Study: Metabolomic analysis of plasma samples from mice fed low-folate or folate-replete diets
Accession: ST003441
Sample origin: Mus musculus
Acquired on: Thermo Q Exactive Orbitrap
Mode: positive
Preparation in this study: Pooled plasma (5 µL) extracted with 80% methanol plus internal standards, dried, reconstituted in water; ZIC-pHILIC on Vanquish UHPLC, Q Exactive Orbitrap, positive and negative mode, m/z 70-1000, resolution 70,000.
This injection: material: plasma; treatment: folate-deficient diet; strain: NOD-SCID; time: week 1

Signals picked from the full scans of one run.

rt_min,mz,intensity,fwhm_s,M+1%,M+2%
5.32,209.118,1.6e5,11,-,-
5.32,140.082,1.6e5,45,-,-
5.32,215.070,1.2e5,6,-,-
5.32,92.822,1.2e5,11,-,-
5.32,101.040,1.0e5,7,-,-
5.32,864.575,9.8e4,13,-,-
5.32,195.123,9.7e4,48,-,-
5.32,227.103,9.7e4,8,-,-
5.32,142.098,9.7e4,8,-,-
5.32,139.098,8.6e4,11,-,-
5.34,92.008,6.6e5,51,-,-
5.34,210.115,6.2e5,9,-,-
5.34,861.427,4.9e5,11,-,-
5.34,621.313,4.7e5,32,-,-
5.34,132.066,3.4e5,18,-,-
5.34,804.070,1.9e5,13,-,-
5.34,157.067,1.6e5,11,-,-
5.34,236.073,1.3e5,33,-,-
5.34,87.287,1.2e5,14,-,-
5.34,156.077,1.2e5,48,-,-
5.34,92.713,1.1e5,9,-,-
5.34,847.726,1.1e5,7,172,-
5.34,170.118,1.0e5,20,-,-
5.34,770.567,1.0e5,8,-,-
5.34,837.547,9.9e4,9,-,-
5.34,92.120,9.9e4,11,-,-
5.34,229.118,9.4e4,21,-,-
5.34,413.124,9.0e4,8,-,-
5.34,243.149,7.7e4,14,-,-
5.36,95.060,9.0e5,81,-,-
5.36,294.155,2.9e5,20,-,-
5.36,126.074,2.3e5,108,-,-
5.36,92.639,2.3e5,44,-,-
5.36,212.013,2.0e5,27,-,-
5.36,841.401,1.9e5,12,-,-
5.36,92.602,1.8e5,21,-,-
5.36,74.096,1.7e5,116,-,-
5.36,867.101,1.6e5,15,-,-
5.36,862.096,1.4e5,17,-,-
5.36,841.734,1.4e5,8,-,-
